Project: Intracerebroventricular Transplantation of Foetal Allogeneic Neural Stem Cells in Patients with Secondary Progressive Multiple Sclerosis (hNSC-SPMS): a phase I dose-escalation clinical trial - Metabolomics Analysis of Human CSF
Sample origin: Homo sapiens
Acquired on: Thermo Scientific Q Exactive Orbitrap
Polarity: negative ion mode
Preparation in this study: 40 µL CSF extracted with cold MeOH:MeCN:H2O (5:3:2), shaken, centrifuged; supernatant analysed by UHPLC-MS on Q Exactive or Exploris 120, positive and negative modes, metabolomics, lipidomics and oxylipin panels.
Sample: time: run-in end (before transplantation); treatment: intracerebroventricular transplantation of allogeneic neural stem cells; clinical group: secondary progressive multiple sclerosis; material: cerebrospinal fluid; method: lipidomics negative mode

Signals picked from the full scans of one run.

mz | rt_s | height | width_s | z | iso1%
137.0345 | 69 | 1.1e4 | 38 | - | -
226.1558 | 69 | 1.9e4 | 3 | - | -
189.9787 | 69 | 1.6e4 | 35 | - | -
269.0133 | 69 | 1.4e4 | 2 | - | -
135.0440 | 69 | 1.2e4 | 14 | - | -
146.0235 | 69 | 9.9e3 | 5 | - | -
130.0860 | 69 | 8.3e3 | 4 | - | -
180.0656 | 69 | 7.5e3 | 2 | - | -
264.1355 | 70 | 2.9e4 | 52 | - | -
187.1081 | 70 | 1.5e4 | 31 | - | -
294.1824 | 70 | 1.4e4 | 9 | - | -
250.1192 | 70 | 2.8e4 | 17 | - | -
301.0055 | 70 | 2.3e4 | 18 | - | -
245.1404 | 70 | 1.6e4 | 11 | - | -
142.0498 | 70 | 1.0e4 | 33 | - | -
157.0608 | 71 | 1.9e4 | 2 | - | -
252.1347 | 71 | 1.8e4 | 16 | - | -
237.0435 | 71 | 1.5e4 | 4 | - | -
244.1553 | 71 | 1.2e4 | 4 | - | -
173.0712 | 71 | 2.5e4 | 55 | - | -
144.0655 | 71 | 1.8e4 | 54 | - | -
281.1510 | 71 | 1.8e4 | 5 | - | -
204.0777 | 71 | 1.6e4 | 6 | - | -
201.3223 | 71 | 1.4e4 | 6 | - | -
258.1244 | 71 | 1.4e4 | 6 | - | -
257.1400 | 71 | 1.1e4 | 2 | - | -
229.1561 | 71 | 9.2e3 | 5 | - | -
183.1132 | 71 | 9.9e4 | 113 | - | -
150.0662 | 71 | 9.8e4 | 4 | - | -
195.1134 | 71 | 7.1e4 | 110 | - | -
169.0974 | 71 | 6.4e4 | 11 | - | -
151.0866 | 71 | 6.1e4 | 51 | - | -
182.0816 | 71 | 5.0e4 | 124 | - | -
255.1349 | 71 | 4.0e4 | 107 | - | -
177.1025 | 71 | 3.7e4 | 95 | - | -
224.6715 | 71 | 2.7e4 | 4 | - | -
212.0748 | 71 | 2.5e4 | 4 | - | -
187.0870 | 71 | 2.0e4 | 54 | - | -
200.7279 | 71 | 1.7e4 | 2 | - | -
212.1402 | 71 | 1.6e4 | 9 | - | -
237.1362 | 71 | 1.5e4 | 8 | - | -
160.0507 | 71 | 1.3e4 | 9 | - | -
143.0815 | 71 | 1.2e4 | 54 | - | -
237.1437 | 71 | 1.2e4 | 5 | - | -
170.0716 | 71 | 1.1e4 | 9 | - | -
164.0899 | 71 | 1.1e4 | 3 | - | -
294.1457 | 71 | 1.1e4 | 7 | - | -
179.0704 | 71 | 1.0e4 | 3 | - | -
161.0821 | 71 | 9.5e3 | 3 | - | -
199.0976 | 71 | 8.7e3 | 6 | - | -
209.0929 | 72 | 2.8e4 | 49 | - | -
165.1024 | 72 | 2.8e4 | 56 | - | -
292.1671 | 72 | 1.8e4 | 49 | - | -
159.0555 | 72 | 1.7e4 | 59 | - | -
144.1018 | 72 | 1.7e4 | 17 | - | -
306.1823 | 72 | 1.7e4 | 2 | - | -
177.9675 | 72 | 1.6e4 | 4 | - | -
171.0190 | 72 | 1.4e4 | 8 | - | -
194.0815 | 72 | 1.3e4 | 3 | - | -
146.0811 | 72 | 1.2e4 | 4 | - | -
158.0351 | 72 | 1.2e4 | 5 | - | -
185.0817 | 72 | 8.8e3 | 2 | - | -
126.9999 | 72 | 8.6e3 | 4 | - | -
142.0399 | 72 | 8.1e3 | 6 | - | -
287.1518 | 72 | 1.8e4 | 8 | - | -
322.1774 | 72 | 1.8e4 | 9 | - | -
263.1401 | 72 | 1.5e4 | 6 | - | -
201.1243 | 72 | 1.5e4 | 6 | - | -
178.0866 | 72 | 1.5e4 | 16 | - | -
259.1197 | 72 | 1.4e4 | 5 | - | -
313.1773 | 72 | 1.3e4 | 3 | - | -
277.1562 | 72 | 1.3e4 | 5 | - | -
217.0985 | 72 | 9.7e3 | 2 | - | -
240.8702 | 72 | 9.3e3 | 3 | - | -
153.1023 | 72 | 9.7e4 | 65 | - | -
158.9745 | 72 | 8.9e4 | 21 | - | -
262.1561 | 72 | 4.1e4 | 57 | - | -
131.0603 | 72 | 2.2e4 | 52 | - | -
276.1715 | 72 | 1.9e4 | 8 | - | -
167.1179 | 72 | 1.7e4 | 12 | - | -
223.6819 | 72 | 1.7e4 | 5 | - | -
281.2492 | 72 | 1.3e4 | 8 | - | -
165.0772 | 72 | 1.2e4 | 4 | - | -
341.2080 | 72 | 9.5e3 | 4 | - | -
197.1290 | 73 | 4.8e4 | 60 | - | -
225.1599 | 73 | 2.2e4 | 18 | - | -
184.0095 | 73 | 1.6e4 | 52 | - | -
231.1431 | 73 | 1.3e4 | 6 | - | -
176.0919 | 73 | 1.1e4 | 5 | - | -
238.1197 | 73 | 1.9e4 | 8 | - | -
254.1509 | 73 | 1.8e4 | 7 | - | -
282.1826 | 73 | 1.3e4 | 5 | - | -
259.1659 | 73 | 1.2e4 | 3 | - | -
214.1889 | 73 | 1.0e4 | 5 | - | -
191.1008 | 73 | 7.7e3 | 4 | - | -
173.0922 | 74 | 1.4e4 | 17 | - | -
201.1030 | 74 | 1.1e4 | 8 | - | -
242.1395 | 74 | 1.7e4 | 4 | - | -
447.0820 | 74 | 1.6e4 | 12 | - | -
305.0233 | 74 | 1.6e4 | 5 | - | -
